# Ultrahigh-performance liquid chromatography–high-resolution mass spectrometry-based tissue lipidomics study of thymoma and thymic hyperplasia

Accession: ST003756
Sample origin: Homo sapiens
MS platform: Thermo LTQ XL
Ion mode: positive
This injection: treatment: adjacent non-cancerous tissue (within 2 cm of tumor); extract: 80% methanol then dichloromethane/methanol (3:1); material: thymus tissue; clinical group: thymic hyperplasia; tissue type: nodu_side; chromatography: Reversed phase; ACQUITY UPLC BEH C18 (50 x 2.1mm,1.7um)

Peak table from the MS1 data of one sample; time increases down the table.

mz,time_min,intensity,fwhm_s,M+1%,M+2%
166.907,0.53,2.0e4,4,-,-
181.010,0.53,1.9e4,5,-,-
138.049,0.53,1.9e4,8,-,-
269.090,0.53,1.8e4,6,-,-
475.324,0.53,1.6e4,5,-,-
226.045,0.53,1.6e4,3,-,-
199.969,0.53,1.5e4,9,-,-
222.146,0.53,1.1e4,3,-,-
190.912,0.55,6.6e4,6,-,-
105.103,0.55,6.0e4,8,-,-
192.024,0.55,5.8e4,5,-,-
105.042,0.55,5.4e4,7,-,-
258.900,0.55,4.2e4,4,-,-
234.895,0.55,3.8e4,5,-,-
130.050,0.55,3.5e4,5,-,-
163.978,0.55,3.4e4,6,-,-
312.251,0.55,2.6e4,3,-,-
186.149,0.55,2.6e4,6,-,-
154.880,0.55,2.6e4,8,-,-
217.106,0.55,2.4e4,5,-,-
326.887,0.55,2.0e4,3,-,-
315.558,0.55,1.9e4,18,-,-
108.948,0.55,1.7e4,7,-,-
114.893,0.56,6.1e4,6,-,-
164.909,0.56,5.5e4,7,-,-
189.160,0.56,3.6e4,10,-,-
172.133,0.56,3.2e4,8,-,-
192.040,0.56,2.5e4,4,-,-
306.264,0.56,2.0e4,8,-,-
252.136,0.56,2.0e4,5,-,-
570.245,0.56,1.9e4,4,-,-
243.919,0.56,1.6e4,4,-,-
240.840,0.56,1.5e4,3,-,-
226.024,0.56,1.5e4,5,-,-
198.091,0.57,7.9e4,5,-,-
205.097,0.57,6.8e4,7,-,-
133.061,0.57,4.7e4,12,-,-
823.365,0.57,3.7e4,6,57,-
566.225,0.57,2.7e4,3,-,-
132.107,0.57,1.8e4,5,-,-
432.220,0.59,5.1e4,6,-,-
199.964,0.59,5.0e4,12,-,-
228.196,0.59,4.8e4,7,-,-
425.150,0.59,3.7e4,3,-,-
405.217,0.59,3.3e4,7,-,-
312.230,0.59,3.2e4,4,-,-
214.180,0.59,2.3e4,8,-,-
113.293,0.59,1.9e4,7,-,-
150.977,0.59,1.8e4,7,-,-
682.428,0.60,8.4e4,5,57,-
754.484,0.60,8.0e4,6,42,-
287.245,0.60,7.8e4,10,-,-
770.473,0.60,4.0e4,5,-,-
429.510,0.60,3.3e4,18,-,-
428.333,0.60,3.3e4,7,-,-
532.289,0.60,2.9e4,6,-,-
273.494,0.60,2.8e4,18,-,-
130.086,0.60,2.3e4,23,-,-
409.169,0.60,2.3e4,9,-,-
467.023,0.60,2.3e4,5,-,-
576.314,0.60,2.2e4,9,-,-
726.454,0.60,2.2e4,8,-,-
400.282,0.62,7.0e4,7,-,-
770.458,0.62,6.9e4,6,57,-
391.353,0.62,6.1e4,6,-,-
851.395,0.62,5.4e4,8,52,-
546.304,0.62,5.0e4,7,-,-
818.409,0.62,4.1e4,6,-,-
230.176,0.62,4.0e4,11,-,-
530.273,0.62,3.5e4,7,-,-
726.433,0.62,3.3e4,6,-,-
453.191,0.62,3.2e4,7,-,-
460.277,0.62,2.9e4,8,-,-
504.258,0.62,2.8e4,5,-,-
966.390,0.62,2.8e4,16,-,-
618.491,0.62,2.6e4,13,-,-
438.203,0.62,2.2e4,10,-,-
465.025,0.62,2.0e4,9,-,-
198.011,0.62,2.0e4,13,-,-
444.308,0.62,1.9e4,6,-,-
852.416,0.62,1.8e4,7,-,-
135.080,0.62,1.7e4,4,-,-
524.822,0.62,1.3e4,7,-,-
283.645,0.62,1.2e4,11,-,-
283.742,0.63,9.6e4,14,-,-
198.092,0.63,8.0e4,5,-,-
444.096,0.63,6.9e4,6,-,-
660.445,0.63,6.0e4,6,43,-
453.185,0.63,5.0e4,9,-,-
199.966,0.63,5.0e4,5,-,-
305.303,0.63,4.3e4,7,-,-
453.151,0.63,4.0e4,10,-,-
446.093,0.63,4.0e4,8,-,-
754.496,0.63,3.9e4,6,-,-
197.101,0.63,3.6e4,10,-,-
799.849,0.63,3.0e4,13,-,-
453.138,0.63,2.9e4,7,-,-
616.419,0.63,2.9e4,6,-,-
498.258,0.63,2.8e4,7,-,-
198.173,0.63,2.0e4,14,-,-
488.299,0.63,1.9e4,7,-,-
291.272,0.63,1.7e4,10,-,-
256.257,0.63,1.6e4,7,-,-
238.144,0.63,1.6e4,4,-,-
272.961,0.63,1.2e4,5,-,-
846.441,0.65,8.3e4,6,43,-
406.352,0.65,6.3e4,7,-,-
406.213,0.65,3.9e4,5,-,-
742.428,0.65,2.6e4,4,-,-
241.600,0.65,2.3e4,11,-,-
260.259,0.65,2.0e4,6,-,-
256.250,0.65,1.9e4,6,-,-
314.269,0.65,1.6e4,9,-,-
108.061,0.65,1.6e4,9,-,-
158.165,0.65,1.5e4,31,-,-
274.246,0.66,6.5e4,8,-,-
275.286,0.66,5.6e4,6,-,-
318.311,0.66,5.5e4,8,-,-
432.255,0.66,5.2e4,10,-,-
244.264,0.66,4.6e4,7,-,-
432.269,0.66,3.1e4,6,-,-
318.319,0.66,2.9e4,5,-,-
732.502,0.66,2.4e4,7,-,-
416.222,0.66,1.9e4,5,-,-
482.368,0.66,1.4e4,6,-,-
149.064,0.66,1.4e4,6,-,-
697.451,0.66,1.2e4,6,-,-
397.269,0.68,8.2e4,9,28,-
199.961,0.68,4.0e4,4,-,-
274.309,0.68,3.8e4,10,-,-
213.149,0.68,3.6e4,7,-,-
274.317,0.68,3.6e4,8,-,-
600.424,0.68,2.6e4,7,-,-
435.224,0.68,2.5e4,6,-,-
540.409,0.68,2.2e4,9,-,-
540.306,0.68,1.4e4,9,-,-
836.506,0.68,1.4e4,5,-,-
327.228,0.68,1.2e4,4,-,-
188.176,0.69,6.9e4,15,-,-
256.264,0.69,6.7e4,6,-,-
274.250,0.69,6.5e4,8,-,-
198.094,0.69,5.7e4,7,-,-
274.302,0.69,4.1e4,10,-,-
455.177,0.69,3.9e4,11,-,-
274.333,0.69,3.2e4,5,-,-
719.464,0.69,1.7e4,7,-,-
345.204,0.71,9.5e4,5,-,-
301.178,0.71,9.3e4,6,-,-
278.248,0.71,7.2e4,9,-,-
285.204,0.71,3.6e4,5,-,-
274.241,0.71,3.5e4,12,-,-
329.230,0.71,3.1e4,6,-,-
385.356,0.71,1.8e4,12,-,-
263.223,0.72,6.6e4,5,-,-
294.243,0.72,4.9e4,7,-,-
385.269,0.72,3.2e4,7,-,-
341.243,0.72,2.3e4,7,-,-
569.524,0.72,1.8e4,5,-,-
307.248,0.72,1.8e4,4,-,-
668.072,0.72,1.7e4,6,-,-
200.237,0.72,1.4e4,6,-,-
525.498,0.72,1.3e4,4,-,-
332.198,0.72,1.2e4,4,-,-
923.638,0.72,1.1e4,5,-,-
597.338,0.74,4.1e4,4,-,-
236.222,0.74,2.9e4,5,-,-
270.244,0.74,2.6e4,8,-,-
598.451,0.74,2.4e4,5,-,-
750.433,0.74,2.3e4,6,-,-
219.196,0.74,1.6e4,4,-,-
317.115,0.75,9.2e4,5,-,-
258.280,0.75,6.5e4,6,-,-
440.357,0.75,5.8e4,6,-,-
553.312,0.75,4.9e4,6,22,-
620.435,0.75,4.2e4,4,-,-
273.263,0.75,4.2e4,7,-,-
484.383,0.75,3.7e4,7,-,-
493.312,0.75,2.5e4,4,-,-
297.290,0.75,2.4e4,5,-,-
665.164,0.75,2.3e4,11,-,-
748.416,0.75,2.3e4,6,48,-
315.301,0.75,2.1e4,6,-,-
784.550,0.75,1.8e4,7,-,-
528.409,0.75,1.8e4,5,-,-
828.577,0.75,1.8e4,5,-,-
857.596,0.75,1.8e4,4,-,-
417.260,0.75,1.6e4,4,-,-
573.072,0.75,1.3e4,5,-,-
563.404,0.75,1.1e4,7,-,-
576.410,0.77,8.6e4,5,29,-
449.287,0.77,5.9e4,6,-,-
314.342,0.77,3.2e4,8,-,-
407.337,0.77,2.8e4,4,-,-
321.260,0.77,2.4e4,10,-,-
740.523,0.77,2.3e4,5,62,-
332.331,0.77,2.3e4,10,-,-
597.092,0.77,2.2e4,8,-,-
711.506,0.77,2.0e4,4,69,-
733.515,0.77,2.0e4,11,-,-
762.535,0.77,1.9e4,5,-,-
638.328,0.77,1.9e4,5,-,-
675.139,0.77,1.8e4,7,-,-
706.207,0.77,1.7e4,14,-,-
952.655,0.77,1.7e4,5,-,-
607.093,0.77,1.6e4,6,90,-
623.452,0.77,1.5e4,6,-,-
807.064,0.77,1.5e4,6,-,-
655.790,0.77,1.5e4,4,153,-
748.044,0.77,1.5e4,7,-,-
887.623,0.77,1.1e4,8,-,-
316.321,0.78,1.1e5,6,-,-
405.261,0.78,8.3e4,6,20,-
396.332,0.78,7.3e4,7,-,-
126.102,0.78,6.6e4,21,-,-
619.162,0.78,4.8e4,12,-,-
354.337,0.78,4.5e4,7,-,-
506.252,0.78,2.1e4,4,-,-
813.570,0.78,2.0e4,5,-,-
835.583,0.78,1.9e4,10,82,-
472.362,0.78,1.7e4,5,-,-
398.362,0.78,1.6e4,4,-,-
592.753,0.78,1.5e4,7,-,-
880.110,0.78,1.3e4,4,-,-
578.078,0.78,1.3e4,6,-,-
724.171,0.78,1.3e4,6,-,-
670.800,0.78,1.1e4,5,-,-
424.342,0.79,1.1e5,6,27,-
377.209,0.79,1.1e5,5,13,-
678.212,0.79,8.9e4,10,36,-
232.174,0.79,7.9e4,5,-,-
321.149,0.79,4.6e4,5,-,-
428.336,0.79,3.6e4,6,-,-
748.033,0.79,3.3e4,4,-,-
696.497,0.79,3.2e4,8,49,-
361.235,0.79,2.9e4,6,-,-
769.544,0.79,2.9e4,9,85,-
611.765,0.79,2.2e4,5,-,-
626.775,0.79,2.1e4,4,-,-
864.603,0.79,2.0e4,5,126,-
842.591,0.79,1.9e4,9,112,-
654.131,0.79,1.9e4,7,-,-
678.477,0.79,1.9e4,5,-,-
646.148,0.79,1.8e4,11,-,-
582.414,0.79,1.7e4,8,-,-
785.053,0.79,1.7e4,8,-,-
442.352,0.79,1.3e4,4,-,-
612.435,0.79,1.2e4,6,-,-
416.337,0.79,1.1e4,4,-,-
288.200,0.81,6.9e4,5,-,-
703.505,0.81,3.3e4,7,-,-
820.579,0.81,2.8e4,8,85,-
590.424,0.81,2.5e4,6,-,-
652.472,0.81,2.5e4,8,78,-
718.511,0.81,2.4e4,13,68,-
791.558,0.81,2.3e4,7,92,-
660.798,0.81,2.2e4,6,-,-
886.618,0.81,2.1e4,8,67,-
634.451,0.81,2.1e4,4,-,-
284.295,0.81,2.1e4,9,-,-
680.145,0.81,1.8e4,7,-,-
371.363,0.81,1.8e4,11,-,-
909.132,0.81,1.5e4,5,-,-
694.486,0.81,1.4e4,5,113,-
291.254,0.82,7.9e4,5,-,-
418.389,0.82,7.8e4,5,-,-
329.209,0.82,7.3e4,4,-,-
281.295,0.82,6.7e4,5,-,-
284.332,0.82,6.0e4,5,-,-
659.481,0.82,4.8e4,6,51,-
324.290,0.82,4.7e4,8,-,-
664.160,0.82,4.4e4,12,-,-
725.519,0.82,3.9e4,5,91,-
754.539,0.82,3.8e4,7,109,-
530.286,0.82,3.7e4,5,-,-
849.601,0.82,3.0e4,6,86,-
798.565,0.82,2.8e4,8,90,-
313.235,0.82,2.6e4,7,-,-
616.772,0.82,2.5e4,9,59,-
674.487,0.82,2.4e4,7,91,-
871.614,0.82,2.4e4,7,108,-
494.322,0.82,2.4e4,6,-,-
776.574,0.82,2.4e4,4,-,-
276.232,0.82,2.3e4,7,-,-
409.353,0.82,2.2e4,6,-,-
454.373,0.82,2.2e4,4,-,-
650.460,0.82,2.1e4,4,71,-
777.065,0.82,2.0e4,5,102,-
915.637,0.82,1.9e4,6,68,-
403.232,0.82,1.9e4,6,-,-
601.762,0.82,1.7e4,5,139,-
893.624,0.82,1.7e4,8,128,-
337.144,0.82,1.7e4,5,-,-
645.465,0.82,1.5e4,12,62,-
669.806,0.82,1.4e4,9,109,-
967.176,0.82,1.4e4,5,-,-
635.157,0.82,1.4e4,9,-,-
938.153,0.82,1.4e4,7,-,-
498.398,0.82,1.3e4,6,-,-
264.254,0.84,6.2e4,5,-,-
444.404,0.84,5.1e4,5,-,-
732.543,0.84,4.7e4,6,31,-
398.232,0.84,4.7e4,5,-,-
747.532,0.84,4.0e4,7,-,-
732.527,0.84,3.9e4,8,78,-
805.573,0.84,3.9e4,6,55,-
247.227,0.84,3.6e4,4,-,-
681.493,0.84,3.3e4,7,71,-
783.560,0.84,3.3e4,6,-,-
546.399,0.84,3.1e4,5,-,-
631.113,0.84,3.1e4,6,67,-
410.347,0.84,3.0e4,5,-,-
615.455,0.84,2.9e4,6,60,-
548.333,0.84,2.9e4,5,-,-
827.585,0.84,2.9e4,7,86,-
655.133,0.84,2.9e4,6,-,-
777.054,0.84,2.8e4,6,-,-
502.372,0.84,2.7e4,5,-,-
593.441,0.84,2.6e4,5,55,-
637.466,0.84,2.6e4,7,76,-
835.097,0.84,2.5e4,7,-,-
199.961,0.84,2.4e4,5,-,-
495.426,0.84,2.4e4,7,-,-
543.394,0.84,2.4e4,4,-,-
630.459,0.84,2.2e4,8,96,-
282.280,0.84,2.2e4,11,-,-
635.786,0.84,2.2e4,6,115,-
582.750,0.84,2.1e4,8,-,-
646.122,0.84,2.1e4,6,-,-
699.157,0.84,2.1e4,4,-,-
665.135,0.84,2.1e4,7,87,-
528.307,0.84,2.0e4,5,-,-
900.636,0.84,1.9e4,8,-,-
608.448,0.84,1.9e4,6,-,-
591.758,0.84,1.8e4,8,-,-
620.165,0.84,1.7e4,13,-,-
597.424,0.84,1.7e4,5,-,-
714.491,0.84,1.6e4,6,-,-
568.073,0.84,1.6e4,9,-,-
945.167,0.84,1.6e4,5,64,-
564.420,0.84,1.5e4,6,-,-
714.169,0.84,1.5e4,6,-,-
364.261,0.84,1.5e4,8,-,-
553.063,0.84,1.4e4,9,-,-
621.108,0.84,1.3e4,6,141,-
570.355,0.84,1.3e4,4,-,-
125.986,0.84,1.2e4,10,-,-
688.518,0.85,5.0e4,6,36,-
710.514,0.85,4.5e4,7,59,-
878.622,0.85,2.4e4,6,112,-
587.087,0.85,2.4e4,7,111,-
458.346,0.85,2.2e4,4,-,-
640.456,0.85,2.1e4,5,73,-
856.610,0.85,2.1e4,8,105,-
572.411,0.85,2.0e4,8,119,-
922.647,0.85,1.9e4,6,101,-
538.389,0.85,1.6e4,6,-,-
625.783,0.85,1.6e4,7,-,-
264.066,0.85,1.4e4,18,-,-
929.658,0.85,1.4e4,6,-,-
338.332,0.85,1.2e4,5,-,-
543.061,0.85,1.1e4,6,-,-
550.446,0.87,1.0e5,5,29,-
600.467,0.87,8.9e4,6,30,-
644.493,0.87,6.9e4,6,33,-
546.354,0.87,4.6e4,5,30,-
523.245,0.87,4.3e4,4,-,-
739.535,0.87,3.5e4,8,76,-
366.321,0.87,3.5e4,5,-,-
695.507,0.87,3.4e4,7,63,-
761.547,0.87,3.1e4,8,94,-
252.233,0.87,3.1e4,4,-,-
530.346,0.87,3.1e4,4,-,-
198.089,0.87,3.0e4,14,-,-
576.331,0.87,2.8e4,5,-,-
704.007,0.87,2.7e4,7,-,-
571.429,0.87,2.5e4,6,41,-
414.320,0.87,2.0e4,4,-,-
863.618,0.87,2.0e4,5,91,-
645.130,0.87,1.9e4,4,-,-
531.273,0.87,1.9e4,5,-,-
577.085,0.87,1.7e4,5,-,-
596.430,0.87,1.7e4,5,87,-
562.409,0.87,1.6e4,5,132,-
606.767,0.87,1.5e4,4,-,-
761.561,0.87,1.5e4,8,-,-
655.466,0.87,1.1e4,6,-,-
286.311,0.88,6.2e4,9,-,-
688.500,0.88,3.6e4,7,68,-
666.487,0.88,3.4e4,7,-,-
644.474,0.88,3.3e4,5,74,-
812.580,0.88,3.1e4,8,67,-
311.014,0.88,3.0e4,18,-,-
717.521,0.88,2.9e4,8,92,-
622.461,0.88,2.9e4,8,65,-
658.508,0.88,2.6e4,5,-,-
399.394,0.88,2.5e4,4,-,-
790.569,0.88,2.4e4,9,102,-
480.156,0.88,2.4e4,5,-,-
586.434,0.88,2.4e4,11,-,-
746.542,0.88,2.2e4,6,-,-
